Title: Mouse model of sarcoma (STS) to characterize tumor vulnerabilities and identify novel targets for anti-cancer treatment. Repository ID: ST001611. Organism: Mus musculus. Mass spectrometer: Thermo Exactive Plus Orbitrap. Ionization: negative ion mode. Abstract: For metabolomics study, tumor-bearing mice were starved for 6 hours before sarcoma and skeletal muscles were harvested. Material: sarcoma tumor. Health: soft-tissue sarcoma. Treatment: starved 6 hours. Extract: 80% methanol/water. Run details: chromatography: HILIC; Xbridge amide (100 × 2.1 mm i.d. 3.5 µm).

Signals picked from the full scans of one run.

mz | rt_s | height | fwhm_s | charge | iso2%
201.038 | 148 | 2.6e5 | 14 | - | -
390.315 | 148 | 2.2e5 | 10 | 1 | 34
95.952 | 148 | 2.0e5 | 20 | - | -
153.982 | 148 | 9.5e4 | 18 | - | -
701.515 | 148 | 5.5e4 | 10 | 1 | -
165.019 | 148 | 5.1e4 | 12 | - | -
137.940 | 148 | 4.0e4 | 6 | - | -
124.971 | 148 | 3.8e4 | 16 | - | -
203.989 | 148 | 3.1e4 | 8 | - | -
122.033 | 148 | 1.4e4 | 7 | - | -
144.970 | 148 | 1.2e4 | 14 | - | -
147.066 | 148 | 1.2e4 | 23 | - | -
89.014 | 149 | 2.2e5 | 5 | - | -
88.012 | 149 | 2.2e5 | 20 | - | -
114.936 | 149 | 2.1e5 | 19 | - | -
197.032 | 149 | 1.5e5 | 25 | - | -
112.988 | 149 | 1.2e5 | 9 | - | -
116.934 | 149 | 1.1e5 | 20 | - | -
112.955 | 149 | 9.8e4 | 21 | - | -
117.929 | 149 | 6.5e4 | 17 | - | -
140.986 | 149 | 6.4e4 | 11 | - | -
89.080 | 149 | 4.8e4 | 8 | - | -
311.296 | 149 | 4.7e4 | 8 | - | -
174.023 | 149 | 4.5e4 | 12 | - | -
326.188 | 149 | 2.8e4 | 11 | - | -
106.981 | 149 | 2.8e4 | 14 | - | -
126.996 | 149 | 1.7e4 | 14 | - | -
89.052 | 150 | 2.8e5 | 20 | - | -
727.530 | 150 | 3.7e4 | 9 | - | -
158.912 | 150 | 3.2e4 | 13 | - | -
675.500 | 150 | 2.5e4 | 6 | - | -
133.992 | 150 | 1.6e4 | 9 | - | -
133.050 | 150 | 1.3e4 | 19 | - | -
135.945 | 151 | 7.7e4 | 17 | - | -
95.976 | 151 | 4.8e4 | 15 | - | -
189.004 | 151 | 3.9e4 | 7 | - | -
167.018 | 151 | 3.6e4 | 17 | - | -
146.028 | 151 | 3.4e4 | 15 | - | -
398.320 | 151 | 1.5e4 | 7 | - | -
118.927 | 151 | 1.1e4 | 13 | - | -
89.015 | 153 | 3.2e5 | 9 | - | -
89.018 | 153 | 2.0e5 | 9 | - | -
192.067 | 153 | 6.6e4 | 7 | - | -
125.929 | 153 | 6.6e4 | 23 | - | -
140.002 | 153 | 3.0e4 | 8 | - | -
742.334 | 153 | 2.9e4 | 11 | - | -
204.066 | 153 | 2.9e4 | 13 | - | -
557.458 | 153 | 2.9e4 | 12 | - | -
125.995 | 154 | 5.5e4 | 17 | - | -
125.001 | 155 | 3.2e5 | 19 | - | -
240.000 | 155 | 8.6e4 | 26 | - | -
135.971 | 155 | 1.3e4 | 12 | - | -
216.981 | 155 | 1.1e4 | 6 | - | -
79.957 | 156 | 8.3e4 | 11 | - | -
487.367 | 156 | 4.7e4 | 7 | - | -
123.979 | 156 | 1.3e4 | 13 | - | -
181.000 | 157 | 1.3e5 | 18 | - | -
83.025 | 157 | 6.3e4 | 14 | - | -
140.986 | 157 | 5.9e4 | 8 | - | -
372.304 | 157 | 5.9e4 | 6 | - | -
714.303 | 157 | 4.8e4 | 4 | - | -
160.911 | 157 | 2.7e4 | 6 | - | -
374.301 | 157 | 2.7e4 | 4 | - | -
135.031 | 157 | 1.9e4 | 23 | - | -
123.020 | 157 | 1.8e4 | 25 | - | -
773.538 | 159 | 2.5e5 | 5 | 1 | 29
126.905 | 159 | 1.3e5 | 19 | - | -
134.865 | 159 | 6.0e4 | 6 | - | -
293.176 | 159 | 3.1e4 | 5 | - | -
136.863 | 159 | 3.0e4 | 9 | - | -
145.014 | 160 | 3.1e5 | 4 | - | -
117.019 | 160 | 2.9e5 | 5 | - | -
124.988 | 160 | 2.3e5 | 4 | - | -
223.997 | 160 | 1.9e5 | 6 | - | -
881.523 | 160 | 1.9e5 | 5 | 1 | -
859.537 | 160 | 1.6e5 | 6 | - | -
189.004 | 160 | 1.4e5 | 4 | - | -
861.554 | 160 | 1.3e5 | 4 | 1 | -
191.020 | 160 | 1.3e5 | 5 | - | -
833.521 | 160 | 1.2e5 | 5 | - | -
115.004 | 160 | 1.1e5 | 5 | - | -
836.545 | 160 | 1.0e5 | 7 | - | -
137.024 | 160 | 8.4e4 | 6 | - | -
147.030 | 160 | 8.4e4 | 4 | - | -
810.531 | 160 | 7.2e4 | 6 | - | -
235.997 | 160 | 6.3e4 | 8 | - | -
175.025 | 160 | 5.3e4 | 4 | - | -
131.035 | 160 | 1.9e4 | 14 | - | -
834.531 | 161 | 3.2e5 | 7 | 1 | -
496.296 | 161 | 2.0e5 | 6 | - | -
178.000 | 161 | 1.9e5 | 7 | - | -
263.041 | 161 | 1.9e5 | 5 | - | -
460.320 | 161 | 1.8e5 | 6 | - | -
806.501 | 161 | 1.8e5 | 7 | 1 | 20
498.293 | 161 | 1.6e5 | 6 | - | -
85.029 | 161 | 1.2e5 | 6 | - | -
458.304 | 161 | 1.2e5 | 5 | - | -
494.281 | 161 | 1.2e5 | 6 | - | -
148.040 | 161 | 1.1e5 | 6 | - | -
178.064 | 161 | 1.1e5 | 6 | - | -
136.071 | 161 | 8.8e4 | 5 | - | -
832.513 | 161 | 7.2e4 | 6 | - | -
830.500 | 161 | 6.1e4 | 7 | 1 | -
295.067 | 161 | 6.0e4 | 5 | - | -
462.317 | 161 | 5.7e4 | 5 | - | -
131.071 | 161 | 3.4e4 | 5 | - | -
619.320 | 161 | 2.7e4 | 9 | - | -
880.517 | 161 | 1.7e4 | 5 | - | -
855.506 | 161 | 1.6e4 | 5 | - | -
127.004 | 161 | 1.3e4 | 6 | - | -
255.233 | 162 | 3.4e5 | 13 | 1 | -
134.074 | 162 | 2.0e5 | 7 | - | -
164.021 | 162 | 1.8e5 | 12 | - | -
470.281 | 162 | 1.3e5 | 6 | - | -
192.067 | 162 | 9.5e4 | 7 | - | -
496.278 | 162 | 9.3e4 | 5 | - | -
158.061 | 162 | 9.1e4 | 8 | - | -
434.304 | 162 | 9.1e4 | 5 | - | -
484.364 | 162 | 8.6e4 | 7 | - | -
135.990 | 162 | 8.0e4 | 13 | - | -
472.278 | 162 | 8.0e4 | 5 | - | -
786.531 | 162 | 4.8e4 | 5 | - | -
468.265 | 162 | 4.8e4 | 6 | - | -
470.263 | 162 | 4.4e4 | 5 | - | -
409.236 | 162 | 2.4e4 | 5 | - | -
134.895 | 163 | 3.1e5 | 22 | - | -
259.023 | 163 | 2.2e5 | 15 | - | -
103.004 | 163 | 1.9e5 | 11 | - | -
283.264 | 163 | 1.4e5 | 24 | 1 | -
227.202 | 163 | 1.3e5 | 7 | - | -
595.319 | 163 | 9.7e4 | 7 | - | -
136.892 | 163 | 7.4e4 | 18 | - | -
626.348 | 163 | 7.2e4 | 9 | - | -
251.202 | 163 | 7.1e4 | 5 | - | -
261.019 | 163 | 6.0e4 | 9 | - | -
435.252 | 163 | 4.6e4 | 7 | - | -
498.311 | 163 | 4.0e4 | 6 | - | -
220.971 | 163 | 3.1e4 | 6 | - | -
151.040 | 163 | 3.1e4 | 6 | - | -
201.113 | 163 | 1.4e4 | 8 | - | -
209.024 | 163 | 1.0e4 | 8 | - | -
602.302 | 164 | 2.1e5 | 11 | - | -
181.051 | 164 | 1.2e5 | 8 | - | -
178.051 | 164 | 1.2e5 | 9 | - | -
225.186 | 164 | 1.1e5 | 6 | - | -
144.870 | 164 | 7.0e4 | 7 | - | -
125.036 | 164 | 6.7e4 | 6 | - | -
72.943 | 164 | 6.0e4 | 9 | - | -
142.973 | 164 | 5.4e4 | 12 | - | -
96.960 | 164 | 4.9e4 | 6 | - | -
128.892 | 164 | 3.7e4 | 6 | - | -
78.959 | 164 | 2.1e4 | 8 | - | -
195.976 | 164 | 1.5e4 | 6 | - | -
593.303 | 164 | 1.4e4 | 6 | - | -
70.946 | 166 | 8.5e4 | 9 | - | -
140.976 | 166 | 4.8e4 | 7 | - | -
130.889 | 166 | 4.2e4 | 6 | - | -
285.182 | 166 | 2.2e4 | 5 | - | -
578.302 | 167 | 3.1e5 | 8 | 1 | 31
332.059 | 167 | 1.9e5 | 7 | 1 | 31
134.047 | 167 | 1.2e5 | 13 | - | -
75.009 | 167 | 6.8e4 | 9 | - | -
221.030 | 167 | 6.3e4 | 11 | - | -
96.970 | 167 | 4.9e4 | 7 | - | -
160.842 | 167 | 4.5e4 | 10 | - | -
144.045 | 167 | 4.4e4 | 12 | - | -
580.319 | 167 | 4.2e4 | 5 | - | -
197.097 | 167 | 3.9e4 | 9 | - | -
190.054 | 167 | 3.7e4 | 7 | - | -
174.023 | 167 | 3.7e4 | 7 | - | -
162.839 | 167 | 3.2e4 | 8 | - | -
146.054 | 167 | 2.9e4 | 27 | - | -
714.304 | 167 | 1.5e4 | 10 | - | -
356.103 | 167 | 1.4e4 | 5 | - | -
514.307 | 168 | 1.5e5 | 7 | 1 | 31
602.346 | 168 | 7.1e4 | 11 | 1 | -
377.258 | 168 | 6.7e4 | 5 | - | -
146.867 | 168 | 6.5e4 | 8 | - | -
619.290 | 168 | 6.3e4 | 7 | - | -
298.990 | 168 | 5.8e4 | 13 | - | -
538.350 | 168 | 5.7e4 | 5 | - | -
269.067 | 168 | 4.5e4 | 14 | - | -
219.175 | 168 | 4.4e4 | 8 | - | -
528.308 | 168 | 3.8e4 | 6 | - | -
148.864 | 168 | 1.5e4 | 6 | - | -
168.999 | 168 | 1.3e4 | 5 | - | -
115.076 | 169 | 6.1e4 | 5 | - | -
526.293 | 169 | 5.8e4 | 6 | - | -
180.034 | 169 | 4.7e4 | 13 | - | -
261.137 | 169 | 3.3e4 | 6 | - | -
172.142 | 169 | 3.2e4 | 13 | - | -
137.036 | 170 | 2.0e5 | 15 | - | -
506.324 | 170 | 4.8e4 | 8 | - | -
146.028 | 170 | 4.3e4 | 5 | - | -
504.308 | 170 | 4.3e4 | 9 | - | -
146.025 | 170 | 4.2e4 | 10 | - | -
599.321 | 172 | 3.3e5 | 12 | 1 | -
500.278 | 172 | 2.9e5 | 6 | 1 | -
293.033 | 172 | 2.5e5 | 14 | 1 | -
283.082 | 172 | 1.6e5 | 8 | - | -
460.283 | 172 | 1.4e5 | 6 | - | -
293.055 | 172 | 7.9e4 | 6 | - | -
450.299 | 172 | 6.2e4 | 6 | - | -
199.170 | 172 | 5.5e4 | 6 | - | -
135.895 | 172 | 4.8e4 | 6 | - | -
263.059 | 172 | 4.8e4 | 6 | - | -
222.044 | 172 | 2.4e4 | 14 | - | -
738.347 | 172 | 1.9e4 | 10 | - | -
197.808 | 172 | 1.5e4 | 10 | - | -
580.363 | 173 | 2.3e5 | 11 | 1 | -
544.317 | 173 | 4.2e4 | 9 | - | -
180.016 | 173 | 2.4e4 | 8 | - | -
144.067 | 173 | 2.2e4 | 12 | - | -
223.009 | 173 | 1.9e4 | 13 | - | -
508.340 | 174 | 1.3e5 | 8 | - | -
140.002 | 174 | 4.9e4 | 14 | - | -
616.293 | 174 | 2.6e4 | 7 | - | -
229.997 | 175 | 2.2e4 | 14 | - | -
89.042 | 176 | 2.4e5 | 17 | - | -
476.278 | 176 | 1.1e5 | 7 | - | -
89.006 | 177 | 2.6e5 | 17 | - | -
254.080 | 177 | 2.1e5 | 11 | - | -
256.077 | 177 | 8.8e4 | 5 | - | -
148.980 | 177 | 6.3e4 | 16 | - | -
608.357 | 179 | 2.6e5 | 7 | 1 | -
301.104 | 179 | 9.3e4 | 5 | - | -
233.155 | 179 | 8.4e4 | 13 | - | -
133.050 | 179 | 7.4e4 | 9 | - | -
598.374 | 179 | 4.5e4 | 5 | - | -
331.115 | 180 | 2.8e5 | 6 | - | -
481.313 | 180 | 2.4e5 | 11 | - | -
478.294 | 180 | 2.2e5 | 9 | - | -
146.983 | 180 | 1.9e5 | 9 | - | -
610.374 | 180 | 1.6e5 | 9 | - | -
784.495 | 181 | 2.9e4 | 9 | - | -
582.341 | 182 | 8.4e4 | 7 | - | -
570.378 | 184 | 8.2e4 | 9 | - | -
307.035 | 187 | 1.1e5 | 22 | - | -
179.056 | 188 | 1.7e5 | 22 | - | -
133.050 | 188 | 4.4e4 | 14 | - | -
71.063 | 188 | 3.0e4 | 24 | - | -
91.031 | 189 | 2.7e5 | 34 | - | -
124.007 | 189 | 4.0e4 | 5 | - | -
217.012 | 191 | 1.7e5 | 15 | - | -
167.013 | 191 | 1.4e5 | 17 | - | -
137.987 | 192 | 4.2e4 | 9 | - | -
203.042 | 192 | 3.7e4 | 10 | - | -
89.007 | 193 | 2.9e5 | 21 | - | -
187.098 | 193 | 1.6e5 | 12 | - | -
95.976 | 193 | 1.3e5 | 23 | - | -
126.905 | 193 | 1.1e5 | 12 | - | -
291.057 | 193 | 8.6e4 | 13 | - | -
287.088 | 193 | 3.1e4 | 8 | - | -
227.067 | 195 | 2.2e5 | 16 | - | -
72.993 | 195 | 1.2e5 | 7 | - | -
88.940 | 195 | 1.1e5 | 29 | - | -
212.023 | 196 | 3.3e5 | 10 | - | -
317.099 | 196 | 2.4e5 | 13 | - | -
189.040 | 196 | 1.2e5 | 21 | - | -
116.929 | 196 | 1.0e5 | 7 | - | -
254.080 | 197 | 3.0e5 | 9 | - | -
122.976 | 197 | 2.1e5 | 18 | - | -
392.120 | 197 | 2.1e5 | 16 | - | -
130.051 | 197 | 1.9e5 | 12 | - | -
202.041 | 197 | 1.8e5 | 30 | - | -
140.002 | 197 | 1.0e5 | 25 | - | -
256.077 | 197 | 8.3e4 | 13 | - | -
281.099 | 197 | 5.1e4 | 14 | - | -
171.066 | 197 | 2.8e4 | 21 | - | -
88.041 | 199 | 2.4e5 | 28 | - | -
410.130 | 199 | 1.9e5 | 14 | - | -
437.214 | 199 | 1.7e5 | 7 | - | -
330.117 | 199 | 1.1e5 | 8 | - | -
180.034 | 199 | 8.8e4 | 5 | - | -
116.035 | 200 | 2.1e5 | 13 | - | -
208.986 | 200 | 1.2e5 | 16 | - | -
892.575 | 204 | 2.4e5 | 18 | 1 | -
191.020 | 204 | 1.3e5 | 12 | - | -
789.580 | 204 | 8.6e4 | 5 | - | -
115.921 | 204 | 6.9e4 | 13 | - | -
759.570 | 204 | 6.8e4 | 19 | - | -
229.997 | 204 | 5.7e4 | 17 | - | -
868.575 | 205 | 1.4e5 | 14 | - | -
229.033 | 205 | 1.1e5 | 20 | - | -
124.988 | 205 | 8.0e4 | 18 | - | -
137.987 | 205 | 5.2e4 | 10 | - | -
842.560 | 205 | 4.8e4 | 16 | - | -
83.014 | 206 | 9.3e4 | 33 | - | -
309.047 | 206 | 8.9e4 | 22 | - | -
295.067 | 206 | 4.7e4 | 5 | - | -
147.030 | 206 | 4.5e4 | 37 | - | -
186.046 | 208 | 2.8e5 | 19 | - | -
112.988 | 208 | 2.4e5 | 23 | - | -
760.497 | 208 | 6.4e4 | 22 | - | -
140.986 | 208 | 4.5e4 | 20 | - | -
894.582 | 208 | 4.2e4 | 18 | - | -
155.010 | 208 | 2.1e4 | 10 | - | -
254.015 | 209 | 6.0e4 | 15 | - | -
205.035 | 209 | 3.6e4 | 6 | - | -
836.551 | 210 | 9.7e3 | 10 | - | -
112.052 | 212 | 2.8e5 | 58 | - | -
862.565 | 212 | 2.8e5 | 23 | 1 | -
171.027 | 212 | 1.3e5 | 48 | - | -
788.516 | 212 | 4.7e4 | 19 | - | -
285.023 | 212 | 1.1e4 | 6 | - | -
229.156 | 213 | 4.7e4 | 9 | - | -
237.091 | 213 | 3.9e4 | 9 | - | -
208.028 | 213 | 2.6e4 | 13 | - | -
760.573 | 213 | 2.2e4 | 19 | - | -
117.056 | 213 | 1.6e4 | 17 | - | -
267.072 | 213 | 1.6e4 | 18 | - | -
117.015 | 214 | 4.9e4 | 8 | - | -
193.995 | 214 | 1.4e4 | 9 | - | -
733.552 | 214 | 1.3e4 | 5 | - | -
217.003 | 215 | 4.8e4 | 11 | - | -
214.019 | 215 | 1.1e4 | 13 | - | -
157.123 | 217 | 1.5e5 | 69 | - | -
117.015 | 217 | 8.9e4 | 5 | - | -
216.088 | 217 | 7.3e4 | 14 | - | -
300.107 | 217 | 2.6e4 | 8 | - | -
132.012 | 217 | 2.5e4 | 19 | - | -
117.011 | 217 | 2.3e4 | 13 | - | -
201.026 | 217 | 2.1e4 | 13 | - | -
281.089 | 217 | 1.9e4 | 10 | - | -
358.112 | 217 | 1.7e4 | 9 | - | -
126.031 | 217 | 1.7e4 | 15 | - | -
786.512 | 218 | 3.0e5 | 23 | 1 | -
75.009 | 218 | 2.2e5 | 11 | - | -
189.058 | 218 | 2.0e5 | 28 | 1 | -
146.082 | 218 | 1.8e5 | 10 | 1 | -
114.936 | 218 | 8.3e4 | 17 | - | -
316.121 | 218 | 7.1e4 | 17 | 1 | -
115.076 | 218 | 5.9e4 | 71 | - | -
126.020 | 218 | 3.1e4 | 19 | - | -
256.077 | 218 | 2.9e4 | 8 | - | -
158.082 | 218 | 2.9e4 | 11 | - | -
438.218 | 218 | 2.8e4 | 8 | - | -
302.052 | 218 | 2.7e4 | 10 | - | -
178.000 | 218 | 2.7e4 | 32 | - | -
304.097 | 218 | 2.4e4 | 8 | - | -
240.049 | 218 | 2.4e4 | 10 | - | -
213.027 | 218 | 2.3e4 | 6 | - | -
418.148 | 218 | 2.2e4 | 10 | - | -
257.078 | 218 | 2.2e4 | 11 | - | -
391.065 | 218 | 2.0e4 | 10 | - | -
185.013 | 218 | 2.0e4 | 9 | - | -
176.056 | 218 | 1.9e4 | 14 | - | -
736.495 | 218 | 1.9e4 | 11 | - | -
113.036 | 218 | 1.9e4 | 14 | - | -
225.088 | 218 | 1.7e4 | 10 | - | -
175.015 | 218 | 1.6e4 | 10 | - | -
279.135 | 218 | 1.6e4 | 10 | - | -
315.125 | 218 | 1.5e4 | 6 | - | -
327.085 | 218 | 1.3e4 | 5 | - | -
96.009 | 218 | 1.2e4 | 10 | - | -
113.991 | 218 | 1.1e4 | 16 | - | -
167.021 | 218 | 1.1e4 | 13 | - | -
97.030 | 218 | 1.1e4 | 11 | - | -
88.041 | 219 | 3.0e5 | 10 | - | -
116.035 | 219 | 2.8e5 | 11 | - | -
309.113 | 219 | 2.1e5 | 10 | 1 | -
71.014 | 219 | 1.7e5 | 5 | - | -
839.569 | 219 | 1.7e5 | 28 | - | -
85.029 | 219 | 1.7e5 | 44 | - | -
290.020 | 219 | 1.3e5 | 10 | 1 | -
185.022 | 219 | 1.3e5 | 10 | - | -
143.108 | 219 | 1.2e5 | 69 | - | -
74.025 | 219 | 1.0e5 | 14 | - | -
328.046 | 219 | 8.8e4 | 10 | - | -
147.066 | 219 | 8.0e4 | 15 | - | -
98.025 | 219 | 7.8e4 | 25 | - | -
139.026 | 219 | 7.2e4 | 9 | - | -
221.093 | 219 | 6.6e4 | 13 | - | -
812.549 | 219 | 5.3e4 | 19 | 1 | -
144.030 | 219 | 5.3e4 | 32 | - | -
188.061 | 219 | 5.3e4 | 28 | - | -
124.007 | 219 | 4.8e4 | 33 | - | -
173.082 | 219 | 4.6e4 | 13 | - | -
102.020 | 219 | 4.4e4 | 18 | - | -
322.115 | 219 | 4.3e4 | 10 | - | -
204.088 | 219 | 4.3e4 | 8 | - | -
159.030 | 219 | 3.8e4 | 9 | - | -
260.023 | 219 | 3.8e4 | 10 | - | -
235.082 | 219 | 3.7e4 | 11 | - | -
115.040 | 219 | 3.5e4 | 112 | - | -
554.347 | 219 | 3.3e4 | 17 | - | -
285.062 | 219 | 2.6e4 | 14 | - | -
142.051 | 219 | 2.6e4 | 11 | - | -
305.018 | 219 | 2.6e4 | 8 | - | -
268.044 | 219 | 2.6e4 | 6 | - | -
203.037 | 219 | 2.6e4 | 13 | - | -
336.130 | 219 | 2.1e4 | 11 | - | -
144.067 | 219 | 1.9e4 | 15 | - | -
157.051 | 219 | 1.8e4 | 10 | - | -
272.994 | 219 | 1.8e4 | 11 | - | -
171.041 | 219 | 1.8e4 | 9 | - | -
152.002 | 219 | 1.7e4 | 9 | - | -
265.120 | 219 | 1.6e4 | 9 | - | -
244.063 | 219 | 1.6e4 | 10 | - | -
127.004 | 219 | 1.6e4 | 6 | - | -
